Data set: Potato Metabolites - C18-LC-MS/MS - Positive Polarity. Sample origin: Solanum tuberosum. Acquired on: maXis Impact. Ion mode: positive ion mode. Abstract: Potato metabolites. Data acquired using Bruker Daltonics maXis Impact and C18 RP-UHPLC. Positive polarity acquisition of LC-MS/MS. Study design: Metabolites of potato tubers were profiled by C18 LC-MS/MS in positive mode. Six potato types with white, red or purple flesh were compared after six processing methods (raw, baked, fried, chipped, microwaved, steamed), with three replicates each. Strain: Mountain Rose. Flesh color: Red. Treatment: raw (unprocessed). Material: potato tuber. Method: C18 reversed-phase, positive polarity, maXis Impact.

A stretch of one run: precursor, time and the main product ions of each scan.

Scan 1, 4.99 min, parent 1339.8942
(271.0597 100);
(272.0627 14);
(433.1119 28);
(434.1158 7);
(725.2050 41);
(726.2089 16);
(727.2128 4);
(887.2590 57);
(888.2616 28);
(889.2661 9)

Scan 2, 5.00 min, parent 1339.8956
(271.0599 100);
(272.0626 18);
(433.1115 33);
(434.1148 8);
(725.2071 41);
(726.2096 16);
(727.2121 5);
(887.2606 64);
(888.2628 27);
(889.2667 12)

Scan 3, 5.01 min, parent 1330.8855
(271.0598 100);
(272.0632 20);
(273.0646 5);
(433.1109 37);
(434.1139 11);
(435.1193 3);
(725.2060 45);
(726.2103 18);
(727.2131 7);
(887.2597 71);
(888.2642 28);
(889.2678 13);
(890.2731 4)

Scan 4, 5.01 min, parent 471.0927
(86.0982 17);
(110.9776 17);
(130.0498 25);
(147.0431 100);
(235.0236 18);
(271.0587 52);
(272.0631 17);
(295.0459 18);
(303.0536 20);
(307.0405 18);
(321.0644 19);
(327.0210 27);
(345.0225 33);
(396.9957 22)

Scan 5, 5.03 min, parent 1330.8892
(271.0594 100);
(272.0623 25);
(273.0665 5);
(433.1129 31);
(434.1168 12);
(435.1207 4);
(725.2035 41);
(726.2087 25);
(727.2162 9);
(728.2099 6);
(887.2596 66);
(888.2605 31);
(889.2616 11);
(890.2582 5)

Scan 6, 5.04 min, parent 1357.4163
(271.0593 100);
(272.0634 20);
(301.0698 7);
(433.1111 33);
(434.1140 8);
(725.2054 35);
(726.2083 17);
(727.2147 5);
(755.2160 7);
(887.2583 48);
(888.2620 24);
(889.2604 11);
(917.2696 15);
(918.2704 9)

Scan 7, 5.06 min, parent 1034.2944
(147.0448 26);
(271.0579 48);
(272.0643 12);
(293.1023 21);
(418.0927 94);
(419.0923 20);
(433.1062 15);
(580.1470 30);
(581.1471 20);
(725.2088 15);
(742.2036 17);
(872.2397 31);
(873.2495 20);
(1034.2905 100)

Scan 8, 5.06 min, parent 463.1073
(91.0539 15);
(117.0404 16);
(120.0996 15);
(131.0515 16);
(139.1113 16);
(145.0283 30);
(147.0417 31);
(185.0950 16);
(189.0164 18);
(203.0268 25);
(235.0270 15);
(271.0595 100);
(272.0639 33);
(273.0634 36)

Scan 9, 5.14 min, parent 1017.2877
(147.0429 51);
(148.0472 5);
(231.0987 7);
(271.0579 50);
(272.0630 11);
(293.1013 40);
(294.1073 8);
(337.0703 5);
(383.0729 26);
(401.0839 100);
(402.0874 17);
(433.1190 6);
(545.1245 9);
(563.1404 5)

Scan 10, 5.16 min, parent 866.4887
(147.0426 1);
(169.1343 1);
(171.1050 1);
(271.0567 1);
(272.1323 1);
(283.0533 1);
(340.2028 1);
(866.4887 100)

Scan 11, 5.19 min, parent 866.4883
(141.1105 2);
(143.1190 3);
(147.0423 2);
(215.1013 2);
(259.0939 2);
(268.1652 2);
(271.0584 4);
(287.0529 3);
(293.1064 2);
(330.1767 2);
(862.3730 2);
(864.0262 3);
(864.4271 2);
(866.4866 100)

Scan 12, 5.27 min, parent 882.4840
(120.0865 1);
(147.0452 1);
(229.1339 1);
(231.1035 1);
(271.0598 8);
(293.0999 1);
(399.1150 1);
(433.1173 1);
(446.2208 1);
(541.1078 1);
(725.2099 1);
(781.3634 1);
(844.7485 1);
(882.4826 100)

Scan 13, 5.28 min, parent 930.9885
(147.0440 60);
(217.1315 24);
(219.1324 23);
(245.1244 32);
(246.1317 24);
(271.0591 43);
(299.1351 32);
(380.1921 22);
(398.2015 36);
(415.1812 25);
(616.3249 35);
(821.9129 29);
(922.4835 20);
(930.9902 100)

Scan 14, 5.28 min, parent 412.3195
(102.0972 8);
(104.0553 8);
(111.0446 9);
(120.0840 10);
(130.0508 9);
(147.0437 8);
(155.1472 11);
(222.1126 8);
(257.0766 11);
(275.9491 7);
(280.1631 8);
(284.0403 10);
(299.1894 8);
(412.3199 100)

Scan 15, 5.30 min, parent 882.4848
(111.0455 4);
(147.0437 59);
(148.0433 3);
(213.0900 6);
(257.0789 5);
(271.0589 100);
(272.0642 3);
(275.0924 6);
(293.1007 38);
(293.1580 3);
(433.1095 15);
(725.2055 24);
(879.4572 3);
(882.4842 15)

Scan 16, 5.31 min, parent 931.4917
(136.0738 24);
(184.1063 30);
(217.1306 25);
(245.1102 23);
(271.0574 100);
(283.0584 33);
(293.1006 40);
(294.1051 24);
(301.0717 29);
(398.2037 23);
(616.3318 30);
(764.3865 26);
(821.9414 25);
(931.4920 61)

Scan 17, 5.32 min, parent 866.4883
(866.4885 100);
(866.7137 1)

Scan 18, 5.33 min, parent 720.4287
(86.1009 4);
(101.0731 4);
(127.0413 4);
(136.0758 5);
(147.0429 9);
(243.0701 4);
(271.0586 100);
(293.0970 5);
(294.1039 4);
(444.0979 4);
(622.0396 6);
(708.6663 4);
(717.3736 4);
(720.4290 57)

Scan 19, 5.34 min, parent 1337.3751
(147.0432 71);
(148.0463 10);
(271.0593 100);
(272.0632 15);
(275.0873 10);
(293.1004 86);
(294.1055 16);
(433.1091 40);
(513.1158 13);
(541.1108 29);
(542.1137 14);
(559.1204 35);
(560.1262 15);
(703.1633 14)

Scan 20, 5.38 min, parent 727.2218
(104.0711 12);
(111.0465 4);
(147.0450 21);
(148.0446 6);
(173.0561 4);
(177.0554 4);
(257.0777 5);
(271.0596 100);
(272.0622 19);
(273.0670 5);
(275.0909 4);
(293.1021 14);
(622.0294 12);
(725.1989 5)

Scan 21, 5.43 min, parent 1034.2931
(147.0433 28);
(293.1018 27);
(402.0960 42);
(403.0989 12);
(418.0907 75);
(419.0934 19);
(564.1456 6);
(580.1440 60);
(581.1465 15);
(742.1989 19);
(743.1990 6);
(872.2362 17);
(873.2490 12);
(1034.2898 100)

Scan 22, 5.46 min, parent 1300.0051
(110.0701 18);
(121.0285 21);
(139.0386 21);
(147.0438 68);
(167.0341 16);
(177.0526 14);
(271.0599 14);
(289.0736 15);
(293.1016 100);
(294.1055 18);
(377.1602 23);
(563.2178 36);
(564.2218 17);
(1069.6671 20)

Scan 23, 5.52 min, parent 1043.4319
(110.0714 48);
(129.0525 34);
(147.0444 31);
(159.0907 38);
(221.1036 99);
(249.0972 100);
(411.2811 34);
(429.2971 88);
(430.3069 45);
(435.1628 73);
(591.3557 36);
(883.4677 34);
(1037.9161 33);
(1038.9175 52)

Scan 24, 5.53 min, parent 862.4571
(110.0715 6);
(115.0548 3);
(147.0453 4);
(159.0908 3);
(165.1606 3);
(197.1273 4);
(244.1128 3);
(377.1665 4);
(435.1621 3);
(757.2744 3);
(810.5431 3);
(812.4122 3);
(830.1275 3);
(862.4577 100)

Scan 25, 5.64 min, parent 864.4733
(105.0209 4);
(147.0445 9);
(249.1337 4);
(253.0721 4);
(435.1530 4);
(541.1061 4);
(546.7219 4);
(591.2391 4);
(766.4727 4);
(810.6620 4);
(860.4755 20);
(861.4763 9);
(862.4709 13);
(864.4705 100)

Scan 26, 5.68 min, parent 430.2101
(107.0828 13);
(123.0439 100);
(129.1025 18);
(165.0560 24);
(203.2148 12);
(209.9908 11);
(222.1126 81);
(223.1133 24);
(249.1333 17);
(277.0004 15);
(293.1859 20);
(294.1884 15);
(297.1671 14);
(309.1484 13)

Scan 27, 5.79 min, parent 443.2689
(129.0540 4);
(398.3409 100);
(399.3440 32);
(400.3457 6)

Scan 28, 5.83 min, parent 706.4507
(704.4285 1);
(706.4509 100)

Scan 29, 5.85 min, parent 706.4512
(704.4332 1);
(706.4509 100)

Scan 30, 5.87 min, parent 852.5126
(850.4963 1);
(852.5118 100)

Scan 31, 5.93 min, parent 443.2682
(85.0306 11);
(95.0508 12);
(97.0364 12);
(103.9884 12);
(109.0340 11);
(118.0903 9);
(119.0625 12);
(123.1277 11);
(125.0546 10);
(126.0907 10);
(129.0527 11);
(165.0585 11);
(398.3398 100);
(399.3428 22)

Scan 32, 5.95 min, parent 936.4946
(111.0467 7);
(116.0722 7);
(129.0540 8);
(147.0668 11);
(209.0981 7);
(227.0963 7);
(227.1181 11);
(245.1110 13);
(577.8369 7);
(763.4131 9);
(892.4949 17);
(894.5165 26);
(895.5179 9);
(936.4961 100)

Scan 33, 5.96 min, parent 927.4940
(107.0890 14);
(159.0914 12);
(255.2106 19);
(259.0941 11);
(271.0549 13);
(383.3351 13);
(384.3337 14);
(490.9844 13);
(585.3796 11);
(597.3467 15);
(665.0349 14);
(721.3733 12);
(924.5076 13);
(927.4887 100)

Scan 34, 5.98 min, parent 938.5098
(189.0756 1);
(380.3291 1);
(398.3379 1);
(734.4493 1);
(894.5214 5);
(895.5212 4);
(896.5262 1);
(936.4910 1);
(938.5104 100)

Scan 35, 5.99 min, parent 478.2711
(98.0981 6);
(105.0185 5);
(111.0457 6);
(129.0562 25);
(147.0776 4);
(149.0279 4);
(189.0766 7);
(255.0487 8);
(380.3286 8);
(398.3411 100);
(399.3436 29);
(400.3432 5);
(426.3365 6);
(458.7513 4)

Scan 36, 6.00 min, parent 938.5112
(129.0544 1);
(147.0708 1);
(189.0766 2);
(335.1312 1);
(380.3286 1);
(381.3362 1);
(398.3362 1);
(734.4476 1);
(834.4982 1);
(852.5143 1);
(894.5162 8);
(895.5245 5);
(896.5336 1);
(938.5114 100)

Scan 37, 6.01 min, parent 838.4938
(84.0489 1);
(85.0306 1);
(110.0725 1);
(147.0427 2);
(163.0619 1);
(257.0193 1);
(293.1042 1);
(315.0568 1);
(317.2027 2);
(432.2614 1);
(450.9460 1);
(499.0271 1);
(766.3907 1);
(838.4936 100)

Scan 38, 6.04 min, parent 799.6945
(86.0985 16);
(183.1492 19);
(185.1641 96);
(186.1681 17);
(199.1075 30);
(201.1231 15);
(211.1484 24);
(213.1579 100);
(214.1617 21);
(227.1011 69);
(326.1675 26);
(326.2417 16);
(718.3806 25);
(718.6445 16)

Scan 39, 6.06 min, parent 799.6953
(86.0974 30);
(136.0748 27);
(183.1480 54);
(185.1634 88);
(186.1645 41);
(199.1075 42);
(211.1445 41);
(213.1594 81);
(227.1026 100);
(326.1714 22);
(326.2412 28);
(718.3798 25);
(718.6418 27);
(746.6653 22)

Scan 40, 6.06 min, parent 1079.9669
(116.0695 89);
(129.1020 27);
(136.0756 16);
(143.1185 14);
(187.1438 49);
(217.1315 27);
(245.1266 32);
(263.1379 22);
(360.1912 16);
(1051.4695 15);
(1072.4650 13);
(1075.2225 18);
(1075.9484 14);
(1079.9683 100)

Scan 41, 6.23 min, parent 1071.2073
(86.0994 28);
(116.0717 100);
(136.0753 51);
(187.1468 38);
(217.1330 48);
(1042.6899 26);
(1065.7034 33);
(1065.9620 38);
(1066.2096 29);
(1066.5021 27);
(1066.7091 56);
(1066.9677 38);
(1067.2278 29);
(1071.2113 79)

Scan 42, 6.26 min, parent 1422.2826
(116.0711 11);
(217.1339 11);
(245.1265 16);
(263.1443 14);
(360.1833 11);
(361.1965 10);
(1065.2365 11);
(1381.9147 10);
(1382.9160 10);
(1419.6149 31);
(1419.9519 81);
(1420.2731 100);
(1420.6138 69);
(1422.2850 11)

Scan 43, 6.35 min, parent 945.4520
(95.0895 11);
(109.0282 11);
(109.1170 12);
(128.0383 14);
(145.0479 83);
(146.0481 11);
(163.0603 100);
(164.0586 15);
(279.2307 97);
(280.2343 26);
(292.2145 11);
(325.1144 53);
(327.1128 11);
(811.8231 11)

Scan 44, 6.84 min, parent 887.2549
(116.0742 15);
(155.1346 14);
(271.0589 100);
(272.0682 17);
(433.0506 13);
(433.1042 15);
(639.0402 13);
(666.8969 13);
(725.2252 14);
(726.2055 19);
(765.7400 14);
(775.0945 14);
(832.6895 17);
(860.9536 14)

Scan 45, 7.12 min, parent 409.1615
(107.9839 8);
(130.0554 7);
(161.9492 8);
(177.0263 10);
(181.0516 7);
(186.0810 7);
(200.0246 8);
(202.9117 9);
(227.0290 8);
(285.0701 8);
(305.9301 7);
(349.1794 7);
(375.9418 7);
(409.1593 100)

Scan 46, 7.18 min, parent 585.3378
(84.0798 6);
(87.0463 5);
(123.1165 36);
(128.1013 5);
(159.0677 14);
(170.1173 6);
(216.1220 100);
(217.1271 14);
(242.1377 7);
(297.9525 5);
(324.2135 7);
(371.2193 5);
(558.0123 12);
(585.3336 10)

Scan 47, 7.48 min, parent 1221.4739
(279.2305 28);
(283.0585 26);
(293.1000 55);
(294.1040 37);
(319.2193 38);
(427.1006 85);
(428.1044 46);
(445.1096 100);
(477.1316 53);
(489.0914 29);
(781.2163 29);
(943.2473 84);
(944.2519 37);
(1221.4779 94)

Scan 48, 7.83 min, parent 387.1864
(83.0547 5);
(91.0533 5);
(119.0491 54);
(120.0551 6);
(175.0152 100);
(176.0151 10);
(181.0265 5);
(193.0250 7);
(227.0439 11);
(231.0760 17);
(275.0670 16);
(331.1288 53);
(332.1320 12);
(387.1850 6)

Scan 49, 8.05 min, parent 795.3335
(115.9588 9);
(131.0050 9);
(379.0671 10);
(407.1465 15);
(407.9782 9);
(409.1620 100);
(409.2805 8);
(410.1627 23);
(473.9307 11);
(508.9633 9);
(622.0254 9);
(702.0534 9);
(730.9592 9);
(748.9590 9)

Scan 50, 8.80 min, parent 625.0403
(393.9702 4);
(415.9709 4);
(455.9855 6);
(475.9930 3);
(477.9883 8);
(540.0051 19);
(541.0070 7);
(558.0151 7);
(622.0289 100);
(623.0308 43)

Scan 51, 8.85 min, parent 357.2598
(131.0039 8);
(132.0790 9);
(155.0052 9);
(160.0368 7);
(163.0291 8);
(176.0356 9);
(176.8464 8);
(177.0951 11);
(181.9570 8);
(198.9827 10);
(256.1115 8);
(271.1216 12);
(289.9485 7);
(357.2572 100)

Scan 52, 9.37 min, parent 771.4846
(153.0712 6);
(286.9732 9);
(287.0237 7);
(292.9354 6);
(293.1022 6);
(310.9759 7);
(347.8651 8);
(391.0643 7);
(414.4331 6);
(550.0417 6);
(581.9497 6);
(622.0232 7);
(685.3701 7);
(771.4866 100)

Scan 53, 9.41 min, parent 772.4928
(115.0846 9);
(189.8728 6);
(193.9327 6);
(264.8460 7);
(295.8630 7);
(418.7550 6);
(439.7965 8);
(506.8208 7);
(520.8921 8);
(541.7723 6);
(588.9205 7);
(675.5825 8);
(742.6323 7);
(772.4915 100)

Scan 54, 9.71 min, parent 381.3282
(111.0376 40);
(112.0399 15);
(127.0338 19);
(129.0489 49);
(145.0415 20);
(149.0198 12);
(156.9927 14);
(211.0294 15);
(246.8918 14);
(308.0586 17);
(348.1545 19);
(363.3239 30);
(365.3016 18);
(381.3277 100)

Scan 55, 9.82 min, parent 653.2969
(120.0951 12);
(124.0338 17);
(138.1056 13);
(165.0913 27);
(166.1150 14);
(203.1495 13);
(541.1659 26);
(542.1736 15);
(551.2452 13);
(569.2346 17);
(579.2403 20);
(597.2358 30);
(598.2441 15);
(653.3037 100)

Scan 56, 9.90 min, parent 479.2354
(95.0973 14);
(123.1168 36);
(141.0163 68);
(222.0781 14);
(263.1241 100);
(265.1066 12);
(310.1227 45);
(311.1267 12);
(385.2353 47);
(386.2481 19);
(432.2369 24);
(432.2900 13);
(477.3157 35);
(479.2398 16)

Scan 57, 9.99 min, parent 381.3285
(95.0075 14);
(111.0354 14);
(113.0187 13);
(127.0311 19);
(129.0496 34);
(131.0026 14);
(145.0409 18);
(217.0331 14);
(297.2286 13);
(345.2765 14);
(347.2836 18);
(363.3153 25);
(366.2952 13);
(381.3294 100)

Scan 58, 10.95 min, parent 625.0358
(393.9699 4);
(413.9786 3);
(455.9858 4);
(475.9893 4);
(477.9901 8);
(540.0062 14);
(541.0065 4);
(558.0142 4);
(622.0291 100);
(623.0316 42)

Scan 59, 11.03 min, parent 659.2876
(186.0782 3);
(259.1369 3);
(293.0376 3);
(337.0344 4);
(396.0921 3);
(457.2886 3);
(494.9178 3);
(581.2525 4);
(583.2415 6);
(584.2530 3);
(615.8622 3);
(638.4831 4);
(639.3095 5);
(659.2864 100)

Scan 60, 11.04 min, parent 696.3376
(147.1156 3);
(393.0844 7);
(469.1139 3);
(525.1805 8);
(526.1793 4);
(581.2413 41);
(582.2474 13);
(583.2490 4);
(637.3046 36);
(638.3072 14);
(659.2862 100);
(660.2874 4)
